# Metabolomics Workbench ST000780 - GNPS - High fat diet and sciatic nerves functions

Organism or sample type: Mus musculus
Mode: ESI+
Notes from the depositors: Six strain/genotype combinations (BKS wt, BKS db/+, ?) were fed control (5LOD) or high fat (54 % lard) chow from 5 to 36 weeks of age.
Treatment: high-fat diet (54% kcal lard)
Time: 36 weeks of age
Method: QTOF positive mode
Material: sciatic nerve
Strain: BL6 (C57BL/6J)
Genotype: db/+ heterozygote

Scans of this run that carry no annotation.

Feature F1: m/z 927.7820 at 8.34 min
184.074, 8%
630.614, 7%
648.625, 10%
810.675, 31%
828.684, 7%
868.672, 6%
869.676, 100%

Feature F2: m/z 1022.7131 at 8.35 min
116.968, 2%
184.074, 3%
195.036, 28%
630.608, 5%
648.626, 5%
810.678, 20%
828.693, 21%
1022.713, 100%

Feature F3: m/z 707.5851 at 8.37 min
59.063, 15%
184.074, 18%
185.079, 4%
407.317, 6%
408.314, 7%
409.322, 12%
410.329, 8%
411.326, 2%
600.511, 2%
601.504, 4%
602.514, 15%
690.564, 8%
705.318, 3%
707.592, 100%

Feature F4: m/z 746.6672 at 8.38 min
59.064, 4%
100.115, 4%
184.073, 96%
605.545, 100%

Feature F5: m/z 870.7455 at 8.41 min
59.064, 5%
184.074, 5%
264.269, 7%
614.619, 6%
632.630, 22%
650.643, 4%
794.681, 47%
812.692, 13%
870.736, 100%

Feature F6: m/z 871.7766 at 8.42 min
59.064, 13%
264.270, 9%
265.272, 5%
615.623, 11%
632.630, 10%
633.633, 41%
651.645, 6%
794.682, 10%
795.685, 100%
813.695, 30%
836.688, 9%
854.706, 5%

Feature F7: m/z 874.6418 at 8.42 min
184.074, 9%
689.640, 100%
816.642, 34%
816.695, 26%
874.644, 64%

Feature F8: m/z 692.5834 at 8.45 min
341.304, 9%
342.308, 14%
343.311, 9%
389.304, 6%
390.308, 13%
391.311, 8%
393.299, 11%
395.314, 21%
421.330, 14%
573.485, 19%
601.516, 8%
657.568, 14%
675.578, 41%
692.590, 100%

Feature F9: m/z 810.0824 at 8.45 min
184.076, 15%
264.270, 20%
390.268, 11%
392.290, 37%
418.350, 15%
419.354, 100%
421.368, 48%
423.387, 12%
573.472, 10%
630.611, 31%
669.607, 80%
774.657, 31%
791.655, 10%
792.669, 67%

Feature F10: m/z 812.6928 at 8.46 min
252.269, 6%
264.268, 22%
282.279, 8%
368.389, 5%
602.620, 10%
614.617, 39%
616.635, 11%
632.627, 84%
650.639, 17%
794.677, 100%
796.528, 8%
796.957, 4%
812.688, 18%

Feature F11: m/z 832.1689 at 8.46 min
184.074, 54%
185.077, 9%
633.631, 8%
650.637, 21%
651.644, 87%
652.648, 10%
668.651, 19%
669.655, 100%
670.658, 15%
796.686, 8%
814.702, 8%
832.163, 14%

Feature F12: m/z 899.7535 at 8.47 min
184.073, 10%
264.268, 12%
614.621, 9%
632.632, 36%
650.642, 7%
714.649, 5%
794.680, 100%
812.690, 59%
839.678, 12%
841.710, 57%
899.757, 53%

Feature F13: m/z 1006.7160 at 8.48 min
195.036, 28%
264.270, 3%
614.621, 2%
632.630, 16%
650.638, 3%
794.682, 45%
812.688, 18%
1006.716, 100%

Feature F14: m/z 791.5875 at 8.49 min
116.969, 5%
184.074, 19%
185.076, 4%
195.036, 100%
594.586, 11%
606.550, 17%
612.591, 6%

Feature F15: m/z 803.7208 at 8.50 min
184.074, 10%
661.609, 13%
662.610, 100%

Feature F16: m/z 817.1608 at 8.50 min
125.001, 5%
184.074, 100%
185.077, 19%
798.687, 6%

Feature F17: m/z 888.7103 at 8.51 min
184.074, 11%
703.657, 13%
830.657, 100%
888.705, 34%

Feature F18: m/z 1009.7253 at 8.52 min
184.074, 14%
815.694, 100%
1009.723, 20%

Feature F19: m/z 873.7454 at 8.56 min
184.074, 21%
653.656, 6%
676.656, 9%
688.624, 5%
694.667, 20%
815.694, 100%
856.716, 15%
873.743, 62%

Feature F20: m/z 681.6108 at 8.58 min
381.300, 8%
382.302, 11%
383.315, 35%
384.319, 41%
407.315, 45%
408.318, 63%
409.331, 7%
410.335, 11%
575.498, 13%
576.504, 100%

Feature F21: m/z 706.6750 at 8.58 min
59.064, 6%
184.074, 12%
263.238, 7%
407.313, 69%
409.329, 100%
435.344, 52%
573.485, 55%
601.514, 87%
689.564, 12%
706.670, 32%

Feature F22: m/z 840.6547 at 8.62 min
184.073, 10%
657.578, 5%
657.632, 13%
660.659, 67%
678.670, 100%
780.617, 4%
781.618, 43%
818.657, 6%
822.703, 7%
837.677, 4%

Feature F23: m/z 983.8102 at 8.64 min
280.263, 8%
282.279, 44%
308.294, 26%
561.520, 13%
587.533, 33%
700.526, 11%
789.614, 14%
966.779, 100%
983.804, 13%

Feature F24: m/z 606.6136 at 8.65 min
266.284, 29%
284.294, 5%
340.356, 11%
588.603, 32%
606.613, 100%

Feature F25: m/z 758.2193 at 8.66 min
184.072, 8%
221.085, 5%
281.050, 18%
326.958, 3%
339.288, 4%
341.016, 13%
355.069, 4%
367.321, 2%
415.036, 9%
420.322, 3%
429.092, 7%
503.101, 10%
741.183, 3%
758.215, 100%

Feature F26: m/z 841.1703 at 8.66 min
184.073, 69%
646.651, 6%
654.608, 8%
657.633, 8%
660.659, 25%
678.673, 27%
679.674, 6%
778.605, 22%
781.623, 15%
807.575, 7%
815.691, 57%
837.678, 100%
838.678, 7%
841.175, 35%

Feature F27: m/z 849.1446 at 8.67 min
184.072, 100%
185.077, 39%
186.078, 38%
504.344, 14%
661.616, 15%
663.610, 20%
678.992, 17%
793.603, 13%
819.630, 14%
830.684, 11%
831.696, 9%
844.696, 22%
845.653, 16%
845.692, 10%

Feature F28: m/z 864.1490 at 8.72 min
504.343, 7%
505.347, 3%
562.420, 6%
563.420, 3%
661.608, 3%
662.609, 1%
666.277, 1%
693.485, 1%
693.982, 2%
723.018, 1%
844.672, 2%
845.675, 2%
846.719, 1%
864.149, 100%

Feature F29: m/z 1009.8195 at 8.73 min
184.074, 13%
306.279, 9%
308.294, 14%
587.537, 9%
589.551, 6%
815.693, 100%
992.796, 33%
1009.816, 5%

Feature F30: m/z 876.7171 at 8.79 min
184.074, 14%
679.675, 10%
689.640, 8%
690.638, 12%
691.645, 74%
697.685, 24%
818.659, 100%
841.712, 6%
859.735, 26%

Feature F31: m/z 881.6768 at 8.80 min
184.074, 46%
522.423, 6%
590.483, 5%
709.599, 8%
740.659, 46%
807.589, 8%
833.598, 12%
844.672, 68%
845.676, 32%
846.691, 14%
866.653, 78%
867.657, 36%
868.654, 19%
870.687, 100%

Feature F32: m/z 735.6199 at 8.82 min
59.063, 50%
184.073, 100%
185.078, 20%
282.280, 75%
339.287, 58%
618.629, 7%
700.514, 14%
718.530, 56%

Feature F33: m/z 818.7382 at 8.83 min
184.074, 100%
185.077, 15%
633.577, 5%
677.629, 33%
760.580, 13%
816.075, 5%

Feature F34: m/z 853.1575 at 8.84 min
184.073, 19%
844.674, 100%
845.673, 26%

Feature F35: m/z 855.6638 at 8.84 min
184.073, 29%
683.589, 8%
713.637, 4%
714.642, 52%
807.577, 6%
807.600, 6%
839.691, 5%
844.672, 100%

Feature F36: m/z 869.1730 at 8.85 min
184.073, 83%
683.584, 9%
685.598, 22%
709.604, 13%
807.580, 13%
809.591, 7%
833.603, 9%
834.614, 8%
844.670, 86%
845.677, 85%
862.707, 29%
866.658, 100%
867.655, 87%
869.177, 57%

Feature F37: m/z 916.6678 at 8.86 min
184.073, 2%
733.607, 9%
857.600, 11%
858.687, 24%
916.670, 100%

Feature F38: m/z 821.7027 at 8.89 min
116.968, 6%
184.074, 9%
195.036, 100%
196.039, 29%
197.043, 6%
521.422, 6%
522.417, 11%
604.533, 7%

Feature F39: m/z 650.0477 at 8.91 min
252.269, 5%
264.267, 46%
282.281, 10%
602.611, 8%
614.612, 8%
632.625, 100%
647.481, 5%
647.540, 24%
647.564, 13%
647.602, 6%

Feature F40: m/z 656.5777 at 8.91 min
355.283, 9%
383.314, 100%
551.499, 55%
579.528, 4%
656.574, 84%

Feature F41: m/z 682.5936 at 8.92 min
265.252, 4%
383.314, 68%
409.329, 100%
577.515, 98%
682.591, 57%

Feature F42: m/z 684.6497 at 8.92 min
59.063, 34%
383.314, 18%
384.317, 42%
385.321, 27%
409.330, 27%
410.334, 57%
411.335, 55%
577.517, 8%
578.519, 21%
579.521, 100%
607.563, 16%

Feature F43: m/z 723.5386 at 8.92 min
59.063, 5%
323.224, 31%
341.234, 3%
379.251, 4%
397.259, 3%
604.528, 2%
663.515, 39%
706.498, 3%
723.538, 100%

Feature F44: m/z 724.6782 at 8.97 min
59.064, 2%
83.088, 3%
100.114, 39%
323.223, 4%
324.228, 4%
664.524, 11%
724.677, 100%

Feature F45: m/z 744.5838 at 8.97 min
184.074, 10%
197.081, 18%
308.296, 15%
339.289, 15%
341.299, 5%
443.347, 5%
603.530, 44%
608.556, 4%
629.546, 4%
709.623, 5%
727.561, 18%
727.607, 6%
727.636, 4%
744.582, 100%

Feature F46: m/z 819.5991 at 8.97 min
116.969, 5%
184.074, 33%
185.077, 6%
195.037, 100%
761.587, 7%

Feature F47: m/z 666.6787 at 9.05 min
59.063, 17%
264.267, 3%
311.300, 4%
367.322, 2%
551.483, 2%
551.495, 7%
608.651, 3%
631.545, 4%
648.656, 2%
649.549, 2%
649.576, 2%
649.627, 3%
650.452, 2%
666.683, 100%

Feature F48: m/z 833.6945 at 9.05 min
184.074, 15%
576.503, 4%
602.518, 10%
690.644, 19%
691.648, 18%
692.651, 100%

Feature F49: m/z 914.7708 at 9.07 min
597.486, 11%
599.498, 23%
601.515, 12%
856.702, 17%
879.736, 100%
897.747, 9%
914.769, 54%

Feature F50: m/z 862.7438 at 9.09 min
184.074, 40%
549.485, 30%
563.461, 32%
565.480, 18%
571.464, 18%
575.499, 72%
589.478, 43%
591.497, 20%
601.518, 43%
603.535, 23%
827.708, 100%
845.717, 21%
852.639, 72%
858.694, 33%

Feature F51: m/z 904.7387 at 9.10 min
184.074, 9%
846.689, 100%
904.741, 29%

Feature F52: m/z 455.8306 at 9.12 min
321.210, 100%
339.219, 9%
407.320, 19%
455.833, 28%

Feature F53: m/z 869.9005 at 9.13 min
184.074, 80%
686.613, 8%
711.623, 6%
807.583, 6%
810.607, 13%
835.612, 11%
844.675, 62%
845.677, 21%
847.689, 13%
848.682, 11%
849.690, 7%
865.700, 9%
866.658, 100%
867.663, 21%

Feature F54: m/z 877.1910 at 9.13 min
184.073, 100%
185.077, 34%
186.078, 29%
187.083, 10%
689.636, 7%
691.656, 14%
697.596, 8%
711.618, 8%
836.609, 9%
858.686, 68%
859.695, 68%
872.706, 72%
873.703, 80%
877.194, 42%

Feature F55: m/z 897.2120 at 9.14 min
184.072, 71%
689.628, 13%
691.643, 14%
711.625, 35%
712.624, 17%
713.628, 35%
835.613, 39%
836.621, 14%
837.616, 62%
872.703, 55%
873.705, 47%
894.691, 100%
895.687, 65%
897.200, 19%

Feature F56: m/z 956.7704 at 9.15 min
184.073, 7%
898.719, 100%
956.770, 27%

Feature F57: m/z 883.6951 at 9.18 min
184.073, 12%
711.622, 8%
835.612, 14%
872.704, 100%
873.706, 6%
883.695, 14%

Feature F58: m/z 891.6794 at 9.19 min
504.342, 8%
573.484, 5%
574.489, 9%
575.501, 5%
576.503, 9%
590.451, 8%
600.504, 4%
601.515, 5%
602.520, 9%
707.499, 4%
856.741, 34%
872.704, 6%
874.753, 6%
891.680, 100%

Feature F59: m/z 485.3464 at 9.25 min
321.209, 100%
322.209, 5%
339.217, 8%
407.320, 18%
455.830, 38%
456.333, 7%
485.352, 11%

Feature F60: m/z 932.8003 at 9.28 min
184.074, 7%
873.708, 13%
874.711, 100%
